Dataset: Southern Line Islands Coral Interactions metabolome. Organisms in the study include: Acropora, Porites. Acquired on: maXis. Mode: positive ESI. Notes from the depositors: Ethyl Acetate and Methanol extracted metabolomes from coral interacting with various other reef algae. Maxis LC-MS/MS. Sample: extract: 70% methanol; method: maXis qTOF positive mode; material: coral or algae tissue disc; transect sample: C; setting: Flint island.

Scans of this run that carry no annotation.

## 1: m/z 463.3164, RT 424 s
#ProductMz,Relative
461.4351,0.375
461.4002,1.000
460.3921,0.783
405.7356,0.408
400.8792,0.303
365.1434,0.664
336.0435,0.309
324.0861,0.355
285.9348,0.342
261.2213,0.362
207.1771,0.303
199.0885,0.322
184.0330,0.303
133.1103,0.316

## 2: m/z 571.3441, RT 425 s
#ProductMz,Relative
371.1613,0.300
363.2361,0.186
302.1518,0.300
301.1368,1.000
293.1736,0.518
216.9879,0.182
207.0854,0.206
197.1012,0.182
195.0444,0.235
184.0654,0.186
181.0642,0.182
173.0848,0.223
157.0886,0.198
121.0692,0.198

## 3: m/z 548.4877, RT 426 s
#ProductMz,Relative
506.2876,0.473
505.2291,0.527
487.2819,0.809
461.2533,0.455
425.1907,0.427
373.4571,0.527
341.3019,0.427
325.2151,0.418
319.2372,0.436
291.2426,0.446
271.3182,0.973
271.2029,0.418
270.3148,1.000
206.1638,0.473

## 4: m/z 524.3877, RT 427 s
#ProductMz,Relative
504.2495,0.113
435.3046,0.141
354.2960,0.104
342.3093,0.224
341.3035,0.370
330.1111,0.115
270.3136,0.193
258.1033,0.170
238.0998,0.107
184.0716,1.000
173.0201,0.133
167.1425,0.113
155.0090,0.185
104.1076,0.213

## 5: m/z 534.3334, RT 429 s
#ProductMz,Relative
532.3923,0.244
532.3389,0.191
502.3311,0.168
489.3018,0.165
448.3006,0.274
447.2821,1.000
430.2789,0.254
429.2722,0.228
339.2951,0.224
240.9993,0.168
222.0571,0.165
214.9960,0.228
207.9968,0.287
121.1021,0.185

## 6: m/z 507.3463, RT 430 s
#ProductMz,Relative
449.2361,1.000
447.2503,0.327
393.2094,0.340
388.6916,0.368
339.2816,0.320
312.3276,0.472
294.3049,0.313
293.1247,0.320
270.3324,0.340
243.0139,0.327
237.0974,0.424
167.9786,0.535
116.0739,0.361
105.1117,0.306

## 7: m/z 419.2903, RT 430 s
#ProductMz,Relative
389.2176,0.573
359.2491,0.708
333.8872,0.757
333.2693,0.585
333.2125,0.573
316.3293,0.647
300.0312,0.647
293.1358,0.610
253.1210,0.659
213.1236,0.561
154.0205,0.683
148.0573,0.768
142.0615,1.000
127.0364,0.683

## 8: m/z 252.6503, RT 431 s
#ProductMz,Relative
225.1852,0.290
216.9440,0.327
210.9615,0.228
196.0659,0.228
192.9557,0.271
172.9560,0.271
162.0768,0.253
154.9435,0.722
136.9302,1.000
136.0473,0.235
124.0437,0.222
123.1078,0.222
118.9252,0.796
109.0681,0.284

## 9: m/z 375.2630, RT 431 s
#ProductMz,Relative
373.1502,0.840
325.2373,0.880
319.2279,0.800
315.1869,0.860
297.1147,0.880
276.9333,0.940
275.0684,1.000
241.9518,0.860
235.0911,0.780
203.1177,0.780
199.0957,1.000
179.9651,0.980
109.0993,0.820
105.0708,0.780

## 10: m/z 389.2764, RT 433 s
#ProductMz,Relative
387.2363,0.811
371.0532,0.774
283.8414,0.849
276.1781,0.774
275.0943,1.000
259.0188,0.981
225.0443,0.943
192.9179,0.906
157.0060,0.793
149.1293,0.868
149.0224,0.887
123.0855,0.755
121.1040,0.830
121.0339,1.000

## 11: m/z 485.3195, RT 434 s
#ProductMz,Relative
483.3598,0.040
463.2556,0.037
461.2198,0.042
447.2816,0.038
446.2726,0.187
445.2681,1.000
427.2593,0.143
419.1772,0.071
402.4183,0.037
313.3270,0.058
294.3087,0.035
220.0367,0.033
176.9943,0.088
145.9972,0.077

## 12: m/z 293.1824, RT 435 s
#ProductMz,Relative
241.8865,0.100
238.0388,0.106
190.9575,0.104
180.9567,0.154
174.9473,0.106
172.9523,0.193
163.1375,0.100
162.9458,0.230
154.9411,0.274
136.9303,1.000
128.0432,0.114
118.9195,0.338
109.1033,0.100
102.9233,0.151

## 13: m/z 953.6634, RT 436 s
#ProductMz,Relative
934.5151,0.076
635.4194,0.102
534.3052,0.079
510.3978,0.073
490.3165,0.155
489.3161,0.349
488.8723,0.074
488.3080,1.000
467.3591,0.083
466.3290,0.169
445.2704,0.071
325.2343,0.140
268.2026,0.069
171.1055,0.073

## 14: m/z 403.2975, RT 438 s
#ProductMz,Relative
345.2367,0.448
312.2888,0.664
241.1610,0.430
238.9541,0.439
232.1333,0.448
227.0548,0.421
184.0809,0.505
165.0481,0.421
161.1274,1.000
143.0003,0.430
133.0639,0.495
129.0570,0.411
121.0988,0.561
93.0843,0.411

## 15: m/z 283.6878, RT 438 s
#ProductMz,Relative
268.2955,0.692
260.9824,0.677
222.0888,0.800
219.1857,0.692
185.0787,0.662
163.1456,0.662
156.9708,0.738
156.0147,0.846
149.1364,1.000
148.9565,0.662
138.9594,0.662
128.0992,0.631
97.0997,0.692
86.0558,0.631

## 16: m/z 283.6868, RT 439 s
#ProductMz,Relative
265.1467,0.519
262.9507,0.468
255.1124,0.494
231.0762,0.544
228.9692,0.494
210.2184,0.468
207.0990,0.468
194.1608,0.506
184.9460,0.506
179.0711,0.557
171.9235,0.519
153.1270,1.000
96.0861,0.443
82.9710,0.532

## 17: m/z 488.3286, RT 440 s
#ProductMz,Relative
473.3016,0.229
464.7713,0.255
445.2665,0.447
401.1687,0.367
383.1359,0.255
375.2125,0.245
367.1917,1.000
308.9100,0.239
284.1227,0.266
283.1741,0.271
194.9993,0.271
186.9654,0.250
181.0797,0.495
140.0737,0.250

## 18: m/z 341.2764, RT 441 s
#ProductMz,Relative
327.1061,0.833
324.3689,0.833
275.0648,0.667
216.0622,0.722
207.1026,1.000
175.9347,0.722
165.1289,0.759
157.0984,0.722
140.0269,1.000
115.9602,0.759
111.0809,0.815
110.9763,0.796
104.1079,0.685
93.0711,0.833

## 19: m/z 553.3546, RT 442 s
#ProductMz,Relative
551.3505,1.000
483.5374,0.526
451.2425,0.631
366.3719,0.642
344.1290,0.674
295.1587,0.505
282.1508,0.610
259.1489,0.589
237.1093,0.516
211.1558,0.526
163.0739,0.505
155.0892,0.568
109.1033,0.516
93.0672,0.537

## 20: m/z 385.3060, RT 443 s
#ProductMz,Relative
369.2008,0.808
350.2784,0.769
341.2005,0.808
327.2506,0.788
305.0753,0.942
208.0088,0.923
205.9786,1.000
203.1292,0.712
162.9522,0.846
158.0931,0.942
147.1143,0.884
123.1167,0.904
123.0769,0.731
110.0681,0.712

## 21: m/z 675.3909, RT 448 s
#ProductMz,Relative
579.1276,0.350
560.9236,0.319
391.2941,0.350
387.2596,0.325
351.2130,0.288
350.1844,0.394
349.2761,0.288
349.1752,1.000
319.1880,0.337
303.8346,0.331
276.1978,0.375
259.1083,0.281
242.0317,0.337
158.9597,0.294

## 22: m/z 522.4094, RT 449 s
#ProductMz,Relative
520.3643,0.298
309.2154,0.245
291.2227,0.245
255.2405,0.266
200.9817,0.239
196.0742,0.324
184.1193,0.292
184.0719,1.000
181.0289,0.351
179.0984,0.245
173.0585,0.234
162.9775,0.250
116.1048,0.356
104.1064,0.750

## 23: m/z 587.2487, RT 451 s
#ProductMz,Relative
585.2376,1.000
544.2739,0.800
543.2435,0.733
478.2742,0.816
446.7831,0.700
391.1715,0.983
376.8078,0.700
326.0706,0.883
325.1763,0.816
301.1336,0.750
297.1662,0.800
283.8219,0.783
235.1321,0.766
155.1018,0.733

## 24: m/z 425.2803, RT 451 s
#ProductMz,Relative
423.3777,0.557
372.8340,0.523
367.1909,0.523
365.1913,1.000
363.2541,0.523
328.0314,0.511
289.1471,0.614
269.2168,0.545
250.1444,0.955
186.1092,0.523
181.0985,0.534
147.0390,0.591
125.0629,0.580
107.0835,0.523

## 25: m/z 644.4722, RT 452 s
#ProductMz,Relative
419.7122,0.787
404.8009,0.614
397.2044,0.547
393.2318,0.720
361.2085,0.627
360.2786,0.547
358.9651,0.573
355.1028,0.760
294.1708,0.533
135.0505,0.560
132.1038,0.600
125.0941,0.533
123.1229,0.733
104.1057,1.000

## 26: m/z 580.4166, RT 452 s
#ProductMz,Relative
545.3130,0.242
429.2872,0.247
369.1767,0.237
367.2042,0.321
363.2237,0.237
279.2227,0.232
273.1795,0.232
251.0875,0.247
249.0079,0.237
213.0387,0.232
189.1271,0.242
174.1110,1.000
156.0919,0.263
116.0779,0.237

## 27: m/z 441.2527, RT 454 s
#ProductMz,Relative
433.1010,0.711
375.2278,0.769
351.1674,0.750
321.1745,0.808
302.2851,0.750
298.6797,0.846
277.1672,0.769
254.0800,0.904
239.2366,0.769
219.1320,0.769
139.0742,0.942
135.1126,0.865
125.0983,1.000
105.0703,0.904

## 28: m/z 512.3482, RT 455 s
#ProductMz,Relative
510.5601,1.000
409.2733,0.292
342.2915,0.222
342.2637,0.324
286.1960,0.213
284.8676,0.250
279.1589,0.241
211.2380,0.222
184.0710,0.329
180.9616,0.213
124.9975,0.213
105.1050,0.208
104.1063,0.597
103.9735,0.213

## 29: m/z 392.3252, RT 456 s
#ProductMz,Relative
276.1874,0.424
269.1153,0.392
262.1784,1.000
213.0995,0.368
199.1146,0.384
185.0435,0.360
165.0927,0.448
153.0531,0.360
137.0608,0.376
136.0769,0.712
135.0434,0.352
134.0599,0.360
124.1075,0.480
122.0716,0.400

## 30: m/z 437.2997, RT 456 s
#ProductMz,Relative
404.2836,0.620
403.2805,1.000
375.2626,0.630
374.2608,0.460
367.1866,0.440
350.2360,0.460
349.2007,0.500
313.0903,0.460
231.0611,0.460
227.1358,0.450
224.1342,0.490
219.1061,0.570
208.1429,0.490
203.0517,0.440

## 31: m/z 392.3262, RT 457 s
#ProductMz,Relative
392.3288,0.310
375.2422,0.268
346.1735,0.303
333.2539,0.322
277.1978,0.262
276.1958,1.000
262.1781,0.369
261.0407,0.280
211.1461,0.256
207.1595,0.274
178.1458,0.256
149.0977,0.262
98.9819,0.280
49.9114,0.339

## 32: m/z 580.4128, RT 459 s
#ProductMz,Relative
578.3525,0.373
562.0042,0.260
519.3122,0.221
508.8308,0.225
491.2884,0.225
352.2585,0.255
301.1467,0.225
295.1449,0.221
269.1812,0.250
214.9752,0.260
174.1102,1.000
156.1029,0.319
136.9190,0.304
123.1209,0.216

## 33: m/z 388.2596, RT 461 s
#ProductMz,Relative
341.2250,0.265
341.1803,1.000
294.2219,0.293
277.1299,0.403
276.1167,0.613
201.0432,0.293
176.1084,0.381
167.1023,0.442
150.1420,0.293
149.1243,0.343
149.0961,0.520
148.1126,0.453
111.0094,0.249
106.0787,0.276

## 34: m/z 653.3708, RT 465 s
#ProductMz,Relative
651.3550,0.595
635.3313,1.000
593.3264,0.595
575.3160,1.000
562.2687,0.607
549.3367,0.734
484.2976,0.582
447.2692,0.671
415.1570,0.569
325.1625,0.569
267.1160,0.899
123.1183,0.671
123.0830,0.607
108.0908,0.797

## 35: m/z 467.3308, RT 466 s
#ProductMz,Relative
465.1351,0.201
311.2576,0.190
300.0363,0.182
279.1953,0.227
262.7985,0.182
199.1480,0.175
198.0205,0.186
197.0199,0.346
195.0961,0.201
149.1336,0.190
146.0916,0.182
140.9959,1.000
87.9025,0.190
73.0405,0.175

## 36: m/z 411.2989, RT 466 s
#ProductMz,Relative
369.1451,0.510
360.2511,0.439
333.2419,0.418
303.1818,0.735
295.1881,0.725
265.2629,0.479
221.0870,0.449
203.0457,0.582
194.1965,0.459
147.1158,0.408
139.0741,0.418
125.1316,0.449
112.9990,1.000
66.9068,0.479

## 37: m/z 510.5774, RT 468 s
#ProductMz,Relative
507.3017,0.583
493.5481,0.354
489.2871,0.441
398.3554,0.370
352.0749,0.520
338.8908,0.346
319.8638,0.433
313.2173,0.346
280.1212,0.362
249.1865,0.378
198.0882,0.378
184.0756,0.717
123.1162,0.346
104.1071,1.000

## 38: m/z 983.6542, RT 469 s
#ProductMz,Relative
654.3410,0.825
653.3386,0.891
522.3812,0.242
501.2821,0.275
376.2509,0.223
354.2971,0.242
354.2685,0.294
353.2601,1.000
353.1555,0.204
350.2403,0.208
349.1944,0.208
243.1571,0.199
179.0661,0.208
107.9711,0.256

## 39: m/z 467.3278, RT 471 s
#ProductMz,Relative
465.2610,0.227
381.1774,0.222
353.2649,0.329
300.1406,0.227
246.9894,0.246
198.0827,0.261
179.1033,0.275
164.9190,0.232
162.1346,0.208
151.1412,0.271
142.0002,0.256
140.9951,1.000
122.9847,0.425
98.9818,0.227

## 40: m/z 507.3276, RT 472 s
#ProductMz,Relative
505.3362,1.000
489.2879,0.450
444.2865,0.408
430.2859,0.425
404.2247,0.433
321.1718,0.400
198.0827,0.392
197.0800,0.783
169.0935,0.425
162.9735,0.683
144.9637,0.858
119.0408,0.458
109.0637,0.442
104.1086,0.500

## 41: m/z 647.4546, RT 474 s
#ProductMz,Relative
612.4064,0.072
533.4151,0.072
474.3157,0.081
369.2417,0.070
361.2040,0.385
344.1987,0.222
343.1937,1.000
327.2162,0.225
321.1716,0.070
318.9355,0.072
315.6631,0.078
291.6875,0.078
287.1368,0.099
177.1164,0.080

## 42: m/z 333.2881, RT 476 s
#ProductMz,Relative
295.2027,0.028
237.9310,0.035
224.1274,1.000
195.0849,0.139
189.0806,0.028
183.1103,0.027
166.0302,0.042
165.0929,0.028
155.1088,0.027
152.1079,0.046
147.0831,0.033
136.1125,0.030
135.1338,0.029
110.0971,0.073

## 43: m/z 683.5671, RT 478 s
#ProductMz,Relative
514.3115,0.097
483.1613,0.110
404.3493,0.084
376.3363,0.129
374.2965,0.107
368.7072,0.083
355.2767,0.103
354.2682,0.329
353.2664,1.000
352.2311,0.119
350.2123,0.114
339.1737,0.084
268.9724,0.103
228.1304,0.081

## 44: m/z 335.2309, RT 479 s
#ProductMz,Relative
315.2184,0.309
277.1815,0.279
249.0774,0.285
225.1295,0.473
224.1278,1.000
200.1867,0.279
193.0784,0.273
185.0765,0.273
152.1119,0.352
141.0652,0.285
136.1144,0.303
135.0160,0.315
120.0916,0.345
114.1243,0.285

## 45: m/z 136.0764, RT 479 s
#ProductMz,Relative
122.0807,0.168
121.0882,1.000
121.0751,0.322
116.0459,0.238
50.9389,0.196

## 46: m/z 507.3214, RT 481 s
#ProductMz,Relative
507.3273,0.356
505.3274,0.638
505.2819,0.333
504.3226,0.281
492.5493,0.322
489.2959,0.856
429.2778,0.402
393.2641,0.281
347.1596,0.322
326.8938,0.299
282.3087,0.431
223.0990,0.293
162.9754,1.000
104.1062,0.293

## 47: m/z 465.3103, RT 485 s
#ProductMz,Relative
463.3006,0.427
432.3147,0.257
408.0585,0.216
360.1723,0.206
349.1986,0.266
280.7109,0.225
237.1086,0.211
197.0210,0.422
167.0574,0.252
140.9921,1.000
122.9823,0.234
111.0890,0.216
109.1018,0.216
94.9834,0.211

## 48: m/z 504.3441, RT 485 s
#ProductMz,Relative
501.3577,0.648
489.2866,0.856
487.3907,0.504
469.2830,0.432
444.3020,0.694
416.2326,0.414
392.2119,0.441
351.2572,0.469
259.1304,0.441
236.1254,0.469
219.0023,1.000
169.0259,0.496
136.1117,0.414
125.0227,0.450

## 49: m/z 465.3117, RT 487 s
#ProductMz,Relative
463.3046,0.310
449.2621,0.327
435.2175,0.381
351.2121,0.322
321.0889,0.363
251.0593,0.303
223.2349,0.333
197.0181,0.667
151.1530,0.310
140.9931,1.000
107.0956,0.357
101.0736,0.274
95.0842,0.310
88.0034,0.274

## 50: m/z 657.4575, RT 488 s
#ProductMz,Relative
583.3644,0.245
527.3007,0.490
471.2366,0.340
433.1863,0.386
416.1719,0.232
415.1710,0.330
390.1357,0.190
324.1938,0.258
323.1849,0.846
267.1210,1.000
261.1112,0.183
219.1723,0.196
201.9926,0.186
157.1110,0.203

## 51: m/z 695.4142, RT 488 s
#ProductMz,Relative
695.4066,1.000
693.4178,0.322
560.4001,0.301
532.3400,0.294
530.4084,0.301
500.1637,0.322
409.2828,0.336
378.6983,0.343
335.2234,0.329
321.2465,0.315
288.9178,0.615
235.1322,0.350
209.1608,0.308
135.0828,0.287

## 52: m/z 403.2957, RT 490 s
#ProductMz,Relative
401.2975,0.535
386.2730,0.899
385.2743,0.636
385.1989,0.442
363.2794,1.000
307.1259,0.527
299.2234,0.496
294.2397,0.395
282.2231,0.411
281.2168,0.473
269.2239,0.473
263.1193,0.395
205.1423,0.442
137.1334,0.395

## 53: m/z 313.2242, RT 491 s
#ProductMz,Relative
298.2615,0.391
201.1030,0.509
167.0682,0.482
158.9022,0.382
156.9588,0.409
142.1571,0.345
134.9883,0.345
131.0835,0.364
131.0083,0.382
127.0408,0.391
123.0778,0.500
105.0687,0.391
100.0462,0.364
99.0463,1.000

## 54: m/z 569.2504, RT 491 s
#ProductMz,Relative
569.2551,0.691
506.7878,0.676
425.2973,0.721
417.2020,1.000
308.7290,0.647
280.1819,0.779
268.1212,0.647
251.1202,0.632
247.0806,0.912
237.1400,0.706
226.9536,0.735
139.0748,0.632
121.0998,0.676
90.9140,0.647

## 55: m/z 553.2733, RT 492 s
#ProductMz,Relative
551.4170,0.700
550.3762,0.733
523.9610,0.850
517.2355,0.783
493.7839,0.750
471.2868,0.733
440.1975,0.700
386.1874,1.000
295.1585,0.700
251.1452,0.683
236.1294,0.817
235.0907,0.767
219.1596,0.750
127.1147,0.850

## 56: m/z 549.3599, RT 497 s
#ProductMz,Relative
547.3878,0.777
547.3170,0.592
502.3508,0.619
489.3074,0.750
470.3354,0.671
463.2403,1.000
435.2411,0.750
397.2592,0.605
351.2235,0.605
335.2216,0.605
299.0790,0.658
235.1284,0.816
231.1033,0.592
118.1216,0.605

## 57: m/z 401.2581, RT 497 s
#ProductMz,Relative
397.3391,0.791
325.2362,0.693
323.2400,0.742
313.2313,0.742
299.2322,0.807
289.0961,0.677
285.0730,0.693
281.2076,0.693
281.0380,0.758
226.0782,0.855
198.8732,0.807
193.1112,0.661
187.0525,0.726
94.9951,1.000

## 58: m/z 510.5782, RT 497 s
#ProductMz,Relative
508.5200,0.490
493.5452,0.941
492.5484,0.610
419.3531,0.500
309.1410,0.530
307.3309,0.520
282.3140,0.850
258.2782,1.000
254.2812,0.881
240.9675,0.500
235.0293,0.610
163.0710,0.470
155.1087,0.500
141.1192,0.600

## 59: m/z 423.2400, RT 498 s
#ProductMz,Relative
421.2279,0.618
333.2716,0.510
263.1315,0.500
252.0572,0.461
205.0819,0.510
189.1215,0.529
187.0253,0.461
175.1564,0.510
171.0608,0.500
155.0116,1.000
140.1468,0.461
125.0673,0.578
123.0787,0.480
95.0843,0.490

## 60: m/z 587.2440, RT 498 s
#ProductMz,Relative
584.4034,0.797
584.3883,0.710
584.3755,0.826
557.3275,0.710
528.2148,1.000
495.2171,0.666
417.3503,0.739
403.2205,0.710
377.2857,0.782
355.2485,0.724
305.0950,0.710
280.1645,0.710
275.1632,0.956
145.0977,0.710

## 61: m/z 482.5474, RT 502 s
#ProductMz,Relative
442.2002,0.775
431.0009,0.663
423.2234,1.000
417.2983,0.613
359.2221,0.613
314.1732,0.650
283.1613,0.725
199.1123,0.688
183.0674,0.763
177.1193,0.950
139.1123,0.613
137.0984,0.675
125.0942,0.625
123.9416,0.638

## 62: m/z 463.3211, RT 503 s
#ProductMz,Relative
461.3571,0.753
461.3167,0.616
453.2524,0.657
443.3455,0.739
435.2188,1.000
431.3150,0.657
427.3107,0.712
380.3779,0.699
374.1346,0.630
373.3382,0.890
305.2138,0.616
303.2420,0.753
125.1321,0.931
121.1019,0.767

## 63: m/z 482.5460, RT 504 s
#ProductMz,Relative
479.3359,0.622
397.9032,0.662
392.3328,0.622
389.2495,0.717
331.2188,0.608
310.1852,0.622
295.1482,0.608
268.3001,0.662
258.2795,1.000
255.2941,0.689
181.0371,0.635
157.0134,0.648
123.0810,0.608
122.1114,0.648

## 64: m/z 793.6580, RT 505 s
#ProductMz,Relative
424.2394,0.159
409.3056,0.235
408.3032,0.190
406.2904,0.235
405.3002,0.159
401.2313,0.209
362.3020,0.362
339.2357,0.171
266.1710,0.387
250.1767,0.819
236.1624,0.244
221.1712,1.000
220.1596,0.444
117.0880,0.181

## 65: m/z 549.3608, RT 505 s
#ProductMz,Relative
547.4009,0.742
504.2336,0.828
463.2372,0.570
456.2130,0.613
437.2110,1.000
378.1920,0.699
377.2232,0.602
377.1900,0.839
336.1819,0.581
316.8245,0.591
277.1316,0.699
276.1614,0.796
206.0896,0.570
97.0587,0.807

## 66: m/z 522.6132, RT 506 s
#ProductMz,Relative
520.3968,1.000
520.3121,0.797
465.2184,0.595
373.2726,0.582
343.1105,0.608
266.1463,0.620
237.1581,0.684
201.1225,0.658
178.1219,0.696
161.0570,0.620
123.0435,0.570
115.0766,0.595
104.1058,0.646
50.9204,0.582

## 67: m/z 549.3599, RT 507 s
#ProductMz,Relative
547.3776,0.549
546.3893,0.451
505.2694,0.394
490.3160,0.556
489.3186,1.000
437.2189,0.500
423.2394,0.535
325.0829,0.493
322.1628,0.472
313.2079,0.500
304.1579,0.451
274.1218,0.394
258.1535,0.423
225.0759,0.613

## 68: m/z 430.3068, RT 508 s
#ProductMz,Relative
428.3259,0.379
423.1695,0.411
374.2253,0.435
373.2613,0.371
345.2671,0.355
344.9824,0.355
325.3446,0.435
318.1643,1.000
297.2344,0.371
279.1067,0.363
259.1888,0.387
218.1679,0.339
189.1657,0.363
176.9896,0.411

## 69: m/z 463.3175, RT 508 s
#ProductMz,Relative
461.3481,0.750
461.3206,0.800
461.2802,0.820
443.3419,0.580
443.2346,0.510
351.1772,0.490
305.2104,0.630
278.1366,1.000
277.1086,0.520
236.1632,0.570
234.1081,0.530
204.1143,0.530
190.1246,0.490
140.9942,0.510

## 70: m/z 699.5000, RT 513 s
#ProductMz,Relative
637.9053,0.712
566.9742,0.767
459.3177,0.891
400.8827,0.712
385.2286,0.699
338.1883,0.767
320.9439,0.822
299.1798,1.000
273.1832,0.712
219.7996,0.671
216.1354,0.754
215.1509,0.849
157.1233,0.685
133.0837,0.685

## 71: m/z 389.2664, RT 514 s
#ProductMz,Relative
340.2223,0.529
339.2502,0.482
331.2114,0.588
233.1172,0.459
221.1232,0.694
219.1035,0.600
195.0300,0.459
189.1682,0.600
163.0737,1.000
157.1156,0.459
139.0769,0.529
136.9282,0.482
122.0982,0.447
119.0820,0.624

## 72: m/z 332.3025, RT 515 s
#ProductMz,Relative
305.2240,0.687
291.1916,1.000
235.1211,0.656
223.0958,0.672
203.1060,0.812
194.0862,0.656
185.1223,0.734
160.0582,0.734
133.0986,0.719
131.0856,0.750
121.0645,0.687
109.0990,0.844
107.0856,0.687
103.0585,0.906

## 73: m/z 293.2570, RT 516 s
#ProductMz,Relative
200.0716,0.464
193.0705,0.485
174.0499,0.598
173.1347,0.443
149.0933,0.505
145.0991,0.763
141.0252,0.577
131.0820,0.546
129.0704,0.464
121.1015,0.516
117.0704,0.887
109.1014,1.000
97.9059,0.516
95.0847,0.474

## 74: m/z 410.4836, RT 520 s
#ProductMz,Relative
343.2274,0.877
341.2915,0.816
295.1481,0.898
278.1263,0.857
269.1842,0.836
264.1433,0.816
246.1862,1.000
205.1647,0.877
191.1113,1.000
189.0916,0.877
173.1289,0.816
141.1241,0.816
135.0806,0.939
112.9937,0.857

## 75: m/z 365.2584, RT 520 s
#ProductMz,Relative
363.2885,0.537
363.2479,0.597
342.2336,0.552
309.1310,0.612
303.1864,0.657
280.1982,0.597
268.8841,0.761
256.2654,0.552
249.1903,0.597
223.0840,0.552
177.0241,1.000
163.1475,0.731
149.1318,0.791
107.0836,0.657

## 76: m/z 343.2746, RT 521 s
#ProductMz,Relative
189.1246,0.325
185.1374,0.546
173.1305,0.454
171.1158,0.337
157.1013,0.405
147.1150,1.000
140.0810,0.307
123.1159,0.288
121.1010,0.491
119.0844,0.564
107.0899,0.319
105.0699,0.503
95.9462,0.356
95.0845,0.319

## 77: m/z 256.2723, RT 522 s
#ProductMz,Relative
238.2519,1.000
210.2156,0.408
202.8704,0.400
180.0928,0.383
168.0855,0.358
149.1291,0.383
140.1431,0.575
132.0832,0.400
120.0984,0.483
113.0613,0.400
112.1088,0.550
111.1164,0.392
98.0960,0.367
84.0843,0.383

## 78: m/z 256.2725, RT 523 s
#ProductMz,Relative
254.1950,0.495
239.2637,0.709
238.2552,1.000
197.1148,0.527
189.0205,0.430
180.9086,0.591
171.1009,0.441
154.1585,0.441
149.1317,0.430
143.9876,0.430
113.0572,0.452
112.1132,0.559
111.1106,0.441
98.1007,0.441

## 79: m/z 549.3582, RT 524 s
#ProductMz,Relative
547.4012,0.277
490.3211,0.234
489.3137,0.694
477.2466,0.249
277.1349,0.230
259.2014,0.234
238.9422,0.249
229.0600,0.225
225.0735,1.000
186.0768,0.249
180.1357,0.225
172.8777,0.244
164.9421,0.273
137.0587,0.397

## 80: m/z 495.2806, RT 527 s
#ProductMz,Relative
459.2750,0.794
441.2131,0.777
417.2130,0.699
352.2213,1.000
319.1600,0.762
248.2112,0.699
225.0744,0.714
193.0922,0.920
163.1502,0.857
158.9674,0.952
123.0812,0.762
121.0975,0.810
109.1033,0.699
83.8966,0.762

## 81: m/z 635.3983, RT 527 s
#ProductMz,Relative
632.4108,0.706
576.4779,0.338
576.3419,0.382
573.3425,0.323
387.2405,0.331
367.2029,0.382
330.1875,0.331
307.1432,0.618
277.1848,0.346
257.2506,0.331
251.0885,0.507
226.9491,1.000
155.0067,0.596
98.9800,0.441

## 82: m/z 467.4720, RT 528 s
#ProductMz,Relative
464.3895,0.299
451.4295,0.316
450.4321,0.593
449.4451,1.000
424.2706,0.288
341.1514,0.294
306.7415,0.288
277.1775,0.288
256.2646,0.328
196.2018,0.254
179.0685,0.282
147.1185,0.288
140.0761,0.282
138.1371,0.254

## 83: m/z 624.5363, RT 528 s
#ProductMz,Relative
621.4100,1.000
522.4349,0.710
439.2869,0.739
417.1876,0.652
315.1752,0.768
312.2176,0.652
307.2158,0.667
293.1383,0.753
253.1485,0.681
244.0047,0.855
196.1042,0.753
155.0021,0.681
116.0799,0.667
108.0826,0.696

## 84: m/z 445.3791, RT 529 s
#ProductMz,Relative
443.3986,0.469
443.3470,1.000
441.3456,0.551
359.2814,0.500
322.8284,0.490
313.1853,0.449
286.3074,0.551
274.1504,0.469
179.1856,0.520
167.1088,0.469
161.0919,0.449
152.1164,0.459
139.0813,0.571
123.0786,0.500

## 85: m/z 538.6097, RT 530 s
#ProductMz,Relative
536.6165,1.000
535.3401,0.362
495.2633,0.599
381.2062,0.339
342.2586,0.425
339.8767,0.386
318.1607,0.346
296.1263,0.370
254.1437,0.346
223.0984,0.362
177.0897,0.346
137.0946,0.354
125.0961,0.362
109.0614,0.331

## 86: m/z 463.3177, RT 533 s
#ProductMz,Relative
461.3525,1.000
461.3145,0.727
460.3409,0.716
460.2800,0.750
443.3318,0.545
437.1878,0.557
401.3051,0.500
401.1815,0.523
389.2718,0.807
351.1675,0.807
295.2987,0.500
268.2937,0.557
238.1769,0.545
123.0392,0.523

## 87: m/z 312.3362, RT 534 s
#ProductMz,Relative
252.1773,0.627
251.1259,0.961
215.1499,0.862
212.1476,0.784
202.9044,0.647
186.1145,0.804
185.1302,0.647
183.0347,0.647
158.1100,0.804
143.0766,1.000
125.0962,0.843
124.0854,0.981
107.9647,0.706
107.0793,0.804

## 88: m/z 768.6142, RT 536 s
#ProductMz,Relative
625.8221,0.092
539.2922,0.088
484.5482,0.097
463.3225,0.141
459.4321,0.090
430.9122,0.123
423.2259,0.099
367.3221,0.090
365.3042,0.192
362.9332,0.148
226.9509,0.132
185.0751,0.139
184.0711,1.000
177.1217,0.095

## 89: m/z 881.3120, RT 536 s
#ProductMz,Relative
844.4352,0.258
635.4285,0.263
503.3426,0.251
474.1081,0.401
473.1003,0.850
472.1021,0.323
471.1042,1.000
470.7292,0.251
457.8337,0.281
392.2812,0.270
365.3054,0.377
226.9568,0.317
204.9509,0.299
90.9784,0.263

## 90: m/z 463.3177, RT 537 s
#ProductMz,Relative
461.3594,0.529
461.1661,0.552
460.3501,1.000
455.8134,0.517
352.1766,0.724
347.1852,0.506
319.2095,0.506
307.2023,0.540
294.3281,0.643
263.1254,0.586
181.0504,0.701
134.0970,0.540
132.0764,0.494
123.0391,0.529

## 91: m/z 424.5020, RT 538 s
#ProductMz,Relative
359.2558,0.541
339.1917,0.682
299.1968,0.588
282.2877,0.577
263.1222,0.635
259.2110,0.577
189.0879,1.000
175.1092,0.953
173.1395,0.647
172.9876,0.694
160.0859,0.565
155.0962,0.670
135.0506,0.541
107.0865,0.565
